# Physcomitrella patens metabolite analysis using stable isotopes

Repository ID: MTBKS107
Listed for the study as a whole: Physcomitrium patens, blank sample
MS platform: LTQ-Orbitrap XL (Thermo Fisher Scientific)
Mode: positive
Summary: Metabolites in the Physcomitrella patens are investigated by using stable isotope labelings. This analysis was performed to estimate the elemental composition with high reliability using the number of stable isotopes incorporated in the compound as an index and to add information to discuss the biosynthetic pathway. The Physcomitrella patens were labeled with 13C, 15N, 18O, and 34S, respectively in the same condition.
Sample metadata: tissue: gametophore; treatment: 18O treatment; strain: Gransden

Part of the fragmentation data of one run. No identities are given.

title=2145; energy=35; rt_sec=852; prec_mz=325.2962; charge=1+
#mass,rel. int. %
210.190,33
238.321,9
266.145,100
END

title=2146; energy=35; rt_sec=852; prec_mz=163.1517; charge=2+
#mass,rel. int. %
58.193,38
59.209,56
60.262,19
133.824,7
182.173,8
211.180,6
224.142,68
225.288,10
252.171,100
253.198,15
266.204,30
267.174,17
268.326,6
END

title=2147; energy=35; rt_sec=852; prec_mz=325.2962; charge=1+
#mass,rel. int. %
210.219,34
238.302,9
266.206,71
267.219,100
END

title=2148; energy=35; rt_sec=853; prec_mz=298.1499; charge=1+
#mass,rel. int. %
101.099,26
119.098,100
152.158,4
279.306,7
END

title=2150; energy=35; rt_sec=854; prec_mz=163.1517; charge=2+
#mass,rel. int. %
58.158,42
59.205,62
60.210,21
107.153,5
133.758,6
182.169,11
210.220,5
211.143,6
224.214,76
225.283,9
252.201,100
253.216,17
254.273,4
266.186,31
267.246,16
268.319,7
END

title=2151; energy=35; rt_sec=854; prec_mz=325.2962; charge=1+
#mass,rel. int. %
210.190,34
238.257,9
266.202,100
END

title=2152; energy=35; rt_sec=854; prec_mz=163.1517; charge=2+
#mass,rel. int. %
58.161,37
59.168,56
60.192,20
133.784,8
182.166,7
210.225,5
224.194,67
225.270,9
252.206,100
253.238,19
266.226,36
267.216,20
268.205,6
END

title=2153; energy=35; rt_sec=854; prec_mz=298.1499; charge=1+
#mass,rel. int. %
101.113,29
119.108,100
279.212,6
END

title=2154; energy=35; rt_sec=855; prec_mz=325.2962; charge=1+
#mass,rel. int. %
210.223,31
211.199,26
238.248,7
239.288,10
266.192,66
267.149,100
END

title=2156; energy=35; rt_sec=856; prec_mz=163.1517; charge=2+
#mass,rel. int. %
58.177,39
59.186,54
60.191,21
107.155,8
133.701,6
182.256,13
210.141,4
211.267,4
224.157,69
225.270,10
252.218,100
253.198,16
266.184,30
267.167,14
268.177,6
END

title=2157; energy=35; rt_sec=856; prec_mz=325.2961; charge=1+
#mass,rel. int. %
210.241,33
238.236,9
266.220,100
END

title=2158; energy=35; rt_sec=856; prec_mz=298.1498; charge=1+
#mass,rel. int. %
101.108,25
119.018,100
END

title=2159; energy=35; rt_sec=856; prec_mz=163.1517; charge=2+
#mass,rel. int. %
58.163,36
59.189,56
60.194,19
107.164,5
133.880,5
182.177,9
211.085,5
224.185,67
225.220,12
252.251,100
253.226,18
266.247,35
267.225,17
268.231,5
END

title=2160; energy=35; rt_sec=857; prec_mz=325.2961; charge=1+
#mass,rel. int. %
210.176,34
211.200,11
238.253,10
239.264,4
266.200,100
267.201,44
END

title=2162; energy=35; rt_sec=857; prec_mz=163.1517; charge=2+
#mass,rel. int. %
58.178,40
59.197,54
60.208,21
107.130,15
133.791,8
182.253,11
211.257,6
224.170,69
225.228,8
252.205,100
253.219,17
266.288,35
267.185,20
268.281,7
END

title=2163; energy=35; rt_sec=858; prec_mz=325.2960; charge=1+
#mass,rel. int. %
210.166,32
238.264,10
266.206,100
END

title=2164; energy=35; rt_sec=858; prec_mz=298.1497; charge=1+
#mass,rel. int. %
101.088,28
119.071,100
END

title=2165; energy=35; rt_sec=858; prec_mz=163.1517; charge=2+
#mass,rel. int. %
58.172,39
59.173,59
60.206,21
107.169,9
133.658,5
182.176,8
210.156,5
211.160,6
224.165,63
225.137,10
252.198,100
253.238,11
266.235,31
267.189,17
268.242,7
END

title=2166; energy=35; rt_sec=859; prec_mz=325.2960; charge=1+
#mass,rel. int. %
210.188,40
211.183,17
238.252,10
266.193,100
267.202,64
END

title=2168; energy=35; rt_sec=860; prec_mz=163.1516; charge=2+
#mass,rel. int. %
58.166,38
59.171,59
60.272,25
89.212,10
107.142,28
133.704,7
182.304,10
210.242,5
211.286,5
224.186,72
225.292,12
252.172,100
253.228,19
266.212,35
267.199,21
268.308,5
END

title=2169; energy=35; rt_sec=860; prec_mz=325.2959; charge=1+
#mass,rel. int. %
210.211,34
266.192,100
END

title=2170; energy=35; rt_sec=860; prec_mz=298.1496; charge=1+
#mass,rel. int. %
101.131,24
118.975,100
250.229,17
279.264,11
279.919,5
END

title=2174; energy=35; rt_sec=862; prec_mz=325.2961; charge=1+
#mass,rel. int. %
210.183,33
238.244,9
266.204,100
267.287,14
END

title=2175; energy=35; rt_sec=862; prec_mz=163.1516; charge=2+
#mass,rel. int. %
58.153,34
59.160,50
60.198,17
89.189,11
107.086,31
133.712,5
135.105,6
182.226,7
224.186,63
252.145,100
266.215,34
267.182,13
END

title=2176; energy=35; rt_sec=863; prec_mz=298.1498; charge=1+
#mass,rel. int. %
101.057,26
119.027,100
200.187,7
228.187,12
250.250,69
END

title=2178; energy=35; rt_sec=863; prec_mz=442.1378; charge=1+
#mass,rel. int. %
176.972,23
194.031,100
388.044,14
406.046,13
424.066,26
END

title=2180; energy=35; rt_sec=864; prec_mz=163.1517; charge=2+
#mass,rel. int. %
58.145,33
59.191,46
60.279,19
89.089,33
101.227,8
107.105,100
133.629,4
135.056,6
145.104,7
182.221,6
224.208,61
225.339,9
252.195,82
253.241,14
266.199,23
267.113,8
END

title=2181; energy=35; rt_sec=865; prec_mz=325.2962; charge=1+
#mass,rel. int. %
210.182,32
238.222,9
266.262,100
END

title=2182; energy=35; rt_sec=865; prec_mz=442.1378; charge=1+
#mass,rel. int. %
177.111,26
194.061,100
388.071,14
406.104,13
424.040,28
END

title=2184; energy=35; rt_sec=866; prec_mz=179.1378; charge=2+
#mass,rel. int. %
72.147,37
133.207,4
135.054,4
138.038,5
151.074,5
155.212,37
161.086,12
170.680,35
269.182,6
270.166,10
286.223,100
287.217,7
298.237,8
END
